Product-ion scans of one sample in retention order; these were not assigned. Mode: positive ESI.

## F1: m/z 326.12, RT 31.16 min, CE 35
+++ (>20%): 122.048; 210.992; 259.950; 269.204; 272.122; 289.909; 308.172 | ++ (5-20%): 162.999; 212.022; 214.200; 214.887; 216.216; 236.055; 268.234; 270.171; 280.220; 290.781; 317.101 | + (<5%): 127.111; 164.182; 229.102; 303.904; 309.254

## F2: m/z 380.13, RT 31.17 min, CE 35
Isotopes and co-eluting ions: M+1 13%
+++ (>20%): 362.143 | ++ (5-20%): 236.150

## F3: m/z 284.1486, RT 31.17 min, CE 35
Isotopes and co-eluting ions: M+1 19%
+++ (>20%): 266.160

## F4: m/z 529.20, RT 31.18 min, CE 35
+++ (>20%): 511.177 | ++ (5-20%): 349.260; 367.181 | + (<5%): 493.181

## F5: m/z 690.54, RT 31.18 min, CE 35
+++ (>20%): 512.334; 520.886; 528.327; 544.439; 546.234; 586.406; 642.326; 655.498; 672.189 | ++ (5-20%): 527.160; 636.085; 638.350; 654.239; 673.457

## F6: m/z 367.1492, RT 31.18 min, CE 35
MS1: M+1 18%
+++ (>20%): 350.150 | ++ (5-20%): 205.980; 332.204 | + (<5%): 230.245; 272.150; 359.246

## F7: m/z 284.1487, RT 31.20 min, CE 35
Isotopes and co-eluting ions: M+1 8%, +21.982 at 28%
+++ (>20%): 266.197

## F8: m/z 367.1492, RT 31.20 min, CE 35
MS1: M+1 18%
+++ (>20%): 350.234 | ++ (5-20%): 206.037; 332.129 | + (<5%): 230.200; 248.044; 271.982

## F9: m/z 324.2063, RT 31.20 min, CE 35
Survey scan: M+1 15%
+++ (>20%): 268.154 | + (<5%): 212.103; 233.962; 306.164

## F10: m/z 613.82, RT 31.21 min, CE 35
+++ (>20%): 595.184; 596.277; 600.810 | ++ (5-20%): 261.269; 282.155; 385.098; 414.331; 415.183; 435.265; 464.353; 470.400; 522.176; 539.453; 567.396; 577.672; 604.682 | + (<5%): 289.276; 452.312; 512.188

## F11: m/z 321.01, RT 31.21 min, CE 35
+++ (>20%): 303.275 | ++ (5-20%): 255.313; 284.927; 292.142; 302.248 | + (<5%): 144.015; 208.104; 229.147; 257.197; 267.094; 274.921

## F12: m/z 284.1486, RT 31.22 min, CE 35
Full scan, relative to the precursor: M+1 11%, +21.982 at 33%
+++ (>20%): 266.151

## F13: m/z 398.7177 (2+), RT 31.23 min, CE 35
+++ (>20%): 362.117; 380.534; 389.674 | ++ (5-20%): 356.821; 371.751; 381.287; 592.292; 679.383 | + (<5%): 363.199

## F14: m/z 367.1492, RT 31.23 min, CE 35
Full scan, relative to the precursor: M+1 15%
+++ (>20%): 350.109 | ++ (5-20%): 230.121; 332.116 | + (<5%): 206.016; 229.146; 272.023

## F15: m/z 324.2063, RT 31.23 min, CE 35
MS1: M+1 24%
+++ (>20%): 268.137 | ++ (5-20%): 306.174

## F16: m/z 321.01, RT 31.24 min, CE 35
+++ (>20%): 303.251 | ++ (5-20%): 284.999; 302.262; 311.949 | + (<5%): 231.040; 257.153

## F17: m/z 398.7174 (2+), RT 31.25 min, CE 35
+++ (>20%): 362.169; 380.542; 389.681 | ++ (5-20%): 356.766; 363.151; 592.359; 679.360 | + (<5%): 371.729; 381.375

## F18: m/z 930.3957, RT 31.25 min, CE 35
+++ (>20%): 900.919; 903.365; 905.866; 908.146; 910.165; 910.878; 912.682; 915.362 | ++ (5-20%): 864.075; 874.630; 886.457; 887.136; 889.533; 892.568; 894.789; 897.051; 900.076; 904.467; 917.697

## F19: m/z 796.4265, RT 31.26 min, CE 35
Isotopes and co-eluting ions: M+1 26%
+++ (>20%): 742.478; 760.383; 778.511 | ++ (5-20%): 538.363; 634.522; 712.519 | + (<5%): 615.264; 625.503

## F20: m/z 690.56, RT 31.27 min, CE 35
+++ (>20%): 349.378; 366.234; 510.694; 528.489; 529.386; 569.714; 578.064; 584.294; 591.957; 612.933; 626.177; 627.787; 645.565; 654.601; 672.257; 673.475; 674.446; 681.263 | ++ (5-20%): 412.131; 451.376; 476.517; 509.531; 571.717; 606.411; 630.181; 663.409; 664.653; 678.417

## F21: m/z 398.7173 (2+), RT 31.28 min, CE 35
+++ (>20%): 362.161; 380.571; 389.770 | ++ (5-20%): 356.831; 363.156; 371.780; 381.384; 592.407; 679.442

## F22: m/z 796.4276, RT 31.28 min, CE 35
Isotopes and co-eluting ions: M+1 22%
+++ (>20%): 712.488; 742.518; 760.489; 778.566 | ++ (5-20%): 538.461; 634.414; 724.495; 777.797 | + (<5%): 679.001

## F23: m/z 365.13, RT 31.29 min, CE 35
+++ (>20%): 229.107; 247.148; 329.114; 347.130 | ++ (5-20%): 255.866; 274.038; 275.074; 283.308; 292.224; 348.252 | + (<5%): 202.945; 230.072; 330.279; 356.202

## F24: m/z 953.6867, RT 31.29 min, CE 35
+++ (>20%): 911.151; 920.343; 923.003; 926.836; 931.236; 933.523; 934.513; 935.916; 938.552 | ++ (5-20%): 905.829; 915.393; 917.237; 928.990; 931.867; 939.642

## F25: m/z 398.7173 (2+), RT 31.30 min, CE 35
+++ (>20%): 380.826; 389.784 | ++ (5-20%): 356.961; 363.191; 679.408 | + (<5%): 317.971; 371.849; 390.913

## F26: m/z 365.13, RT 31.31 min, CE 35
+++ (>20%): 229.110; 247.153; 292.238; 329.214; 347.208 | ++ (5-20%): 273.893; 348.213 | + (<5%): 230.166; 271.063

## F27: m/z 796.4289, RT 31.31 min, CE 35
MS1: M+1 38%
+++ (>20%): 614.836; 712.688; 742.498; 760.595; 778.623 | ++ (5-20%): 255.055; 617.474; 622.473; 634.541; 635.622; 724.480; 743.450; 768.957 | + (<5%): 567.697; 613.547

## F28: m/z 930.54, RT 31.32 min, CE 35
+++ (>20%): 851.913; 882.757; 898.896; 900.649; 906.981; 911.015; 912.684; 915.189; 915.846; 917.747

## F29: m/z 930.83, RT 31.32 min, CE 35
+++ (>20%): 872.717; 907.412; 908.470; 910.334; 912.664; 915.065 | ++ (5-20%): 876.271; 881.444; 888.949; 890.279; 898.257; 904.684; 915.779

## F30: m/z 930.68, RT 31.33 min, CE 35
+++ (>20%): 902.474; 908.499; 910.135; 912.716; 913.423; 915.160 | ++ (5-20%): 870.926; 871.691; 872.712; 876.372; 891.068; 894.843; 900.801; 903.171; 905.204; 906.872; 907.511; 911.100; 917.429

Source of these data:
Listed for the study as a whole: food metagenome, blank sample
Instrument: LTQ-FT (Thermo Fisher Scientific)
This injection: organism: food metagenome; food: Honey
Title: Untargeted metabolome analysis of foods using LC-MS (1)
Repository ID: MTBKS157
